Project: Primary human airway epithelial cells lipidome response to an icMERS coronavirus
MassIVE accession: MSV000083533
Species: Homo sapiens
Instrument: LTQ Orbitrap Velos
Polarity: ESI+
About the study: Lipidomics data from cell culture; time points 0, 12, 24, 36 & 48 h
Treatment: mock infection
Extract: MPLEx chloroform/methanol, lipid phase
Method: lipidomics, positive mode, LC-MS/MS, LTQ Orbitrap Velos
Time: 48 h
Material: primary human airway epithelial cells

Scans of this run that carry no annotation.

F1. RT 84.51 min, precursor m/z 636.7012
618.7668/999
619.7642/549
352.4109/192
581.3844/105
577.2999/72
576.4786/61
551.1553/48
620.4606/43
601.6251/42
325.4016/41
356.4295/36
300.3402/35
575.7748/34

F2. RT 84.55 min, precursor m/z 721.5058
703.1003/999
661.6300/774
595.3895/603
703.9681/597
636.3613/423
704.7201/407
663.7858/395
685.5448/368
645.2421/289
551.4664/260
678.4495/256
662.6698/225
679.7826/222
660.7941/215

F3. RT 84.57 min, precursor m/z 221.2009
203.1369/999
118.1607/169
165.2114/165
204.1635/145
163.1617/130
177.1225/124
161.0392/120
193.0831/101
125.0133/100
159.0831/97
123.1389/94
162.1204/93
179.1072/81
137.1685/72

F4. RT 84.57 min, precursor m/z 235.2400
118.1224/999

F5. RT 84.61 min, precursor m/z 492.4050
447.3590/999
474.3516/619
432.1686/457
475.3229/205
434.3264/158
433.3099/151
448.3763/147
484.0014/124
406.7017/95
456.3924/90
483.3703/87
446.3320/79
450.2622/79
376.3227/72

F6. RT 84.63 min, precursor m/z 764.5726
746.5739/999
704.7218/541
747.6881/526
679.4880/231
716.3398/217
729.7013/215
507.2751/192
689.7465/184
705.9736/164
720.7769/163
706.6322/141
549.6802/133
307.1203/130
433.3802/128

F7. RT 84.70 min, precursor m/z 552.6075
534.7117/999
296.3578/568
535.6758/521
496.3717/128
300.3541/50

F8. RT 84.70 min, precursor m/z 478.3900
419.8518/999
322.9143/321
360.8379/270
418.8550/164
304.9036/100
437.8594/50
263.8997/43
167.9937/43
359.8422/30
320.9191/20
394.8410/20

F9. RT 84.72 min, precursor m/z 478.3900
460.3945/999
461.3819/710
418.2265/520
420.1461/403
419.1706/280
433.4047/231
459.7105/170
393.2223/126
443.4276/117
447.4402/117
416.4041/117
404.3564/111
462.1915/104
442.3657/104

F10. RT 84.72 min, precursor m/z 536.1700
299.0612/999
281.0505/525
149.0446/512
415.0357/365
417.8562/355
344.9758/232
476.8692/232
167.0550/163
359.0276/154
221.0839/115
320.9181/101
223.0631/96
358.8436/85
341.0172/69

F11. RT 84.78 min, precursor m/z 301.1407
283.1442/999
240.2692/986
257.2349/555
255.1613/439
241.1716/349
284.2074/274
242.2091/270
163.1924/169
258.1612/164
157.1062/159
160.1931/157
184.1455/157
260.1465/142
243.9296/132

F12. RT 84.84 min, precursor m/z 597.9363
581.5460/999
580.5572/844
579.4450/578
538.1233/372
513.2036/235
537.3679/213
553.7557/212
555.5209/155
539.5090/130
481.3246/122
562.7002/120
255.2094/114
521.5503/91
495.4329/90

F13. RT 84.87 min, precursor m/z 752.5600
735.6530/999
734.8354/849
692.5114/625
390.3233/622
734.0675/343
709.5708/334
694.5609/287
717.5846/236
578.0410/234
693.4785/234
667.8304/230
363.3768/179
621.6871/171
708.5320/160

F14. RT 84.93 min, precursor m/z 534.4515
474.8719/999
415.8596/388
492.8816/346
288.9084/195
347.9211/179
475.8712/163
433.8673/141
296.3318/106
356.8466/96
322.9134/91
360.8386/91
306.9195/82
300.9082/64
222.1767/64

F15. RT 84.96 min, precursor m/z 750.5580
732.6122/999
707.6282/994
690.4833/751
665.4895/495
626.7296/310
692.6219/284
494.4253/193
652.6376/188
537.2986/167
715.8175/158
733.6597/152
691.3264/146
709.2606/143
705.6731/142

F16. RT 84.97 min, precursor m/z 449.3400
431.4411/999
291.1160/654
290.2046/602
142.1172/460
141.1238/374
389.2137/266
309.2923/245
413.4235/220
432.3849/215
289.1649/186
308.2238/176
391.1374/129
405.3329/125
433.1800/113

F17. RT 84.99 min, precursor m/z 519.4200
501.3586/999
502.3211/320
459.0948/292
461.1683/266
477.2144/120
483.5797/109
475.3134/95
435.1165/95
460.0890/84
407.3178/84
443.3297/83
434.1182/73
445.3418/72
473.4460/70

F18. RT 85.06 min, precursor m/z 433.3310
98.9840/999
210.9496/216
208.9525/159
149.0229/69
109.1013/34
212.9457/27
154.1197/27
133.0837/21
392.8512/21

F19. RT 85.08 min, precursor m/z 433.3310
320.9566/999
322.9534/599
289.1940/514
415.3292/461
275.0167/350
416.3665/217
141.1194/187
373.1632/176
127.1501/171
85.0735/148
293.2169/135
149.0018/106
321.9763/101
211.0018/96

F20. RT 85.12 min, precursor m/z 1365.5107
1347.3367/999
1248.1952/331
1084.9666/326
1030.8901/257
1040.1304/234
1179.1473/226
1025.3109/216
1274.7235/210
1175.2408/201
1305.7463/186
735.1102/182
1107.1633/168
1253.1720/165
1278.3920/159

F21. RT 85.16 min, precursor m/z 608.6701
590.7921/999
591.7821/469
352.4143/224
296.3368/181
552.4768/116

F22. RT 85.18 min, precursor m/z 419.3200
360.8381/999
149.0229/214
117.0697/163
359.8312/46
335.8306/33
378.8486/28
140.1050/22
377.8353/21

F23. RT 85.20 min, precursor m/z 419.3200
275.1307/999
127.0489/472
293.1783/354
401.2969/353
148.9729/225
402.2508/138
359.1693/122
361.1140/118
221.0773/94
297.1789/92
377.1935/64
71.0474/63
289.1439/63
360.1682/61

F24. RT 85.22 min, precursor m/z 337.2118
319.2279/999
277.1691/331
320.2827/206
279.2437/186
295.2083/176
293.2226/137
237.2125/104
291.3303/88
301.3204/84
249.2101/77
111.1250/70
179.2051/69
263.2556/69
294.3345/62

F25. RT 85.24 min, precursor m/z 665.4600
609.4597/999
608.5511/270
647.7458/261
646.8157/238
553.3984/142
552.5137/60
610.0993/48
630.5918/45
605.2928/40
648.6008/37
607.5189/31
606.6047/21

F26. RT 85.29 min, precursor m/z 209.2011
191.0498/999
149.0403/741
167.0766/508
139.0938/73
166.1765/54
165.1912/52
191.9453/49
152.1505/45
151.0744/40
181.1785/39
163.1558/30
173.1443/27
135.0892/23
110.1501/21

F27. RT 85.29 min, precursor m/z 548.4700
253.0428/999
341.0149/985
540.0827/960
373.1912/945
340.0924/939
375.4141/927
207.7579/925
204.7652/856
188.7996/837

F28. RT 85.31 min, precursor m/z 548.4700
530.6091/999
531.4810/752
475.4882/702
488.2984/669
490.3658/316
489.2531/220
529.9025/183
532.3835/168
503.3863/159
463.4394/148
504.3381/133
474.4270/122
513.4824/120
305.1956/116

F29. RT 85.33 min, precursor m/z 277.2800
146.1546/999
132.0942/363
259.2770/126
235.2269/36
217.2004/33
203.2221/31
260.2590/22
221.2441/20

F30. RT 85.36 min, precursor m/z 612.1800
357.0666/999
355.0692/633
356.0696/391
221.0837/231
417.0338/152
239.0942/150
299.0612/150
149.0444/141
285.0085/137
301.0579/135
287.0059/115
402.9826/92
223.0799/82
281.0508/80
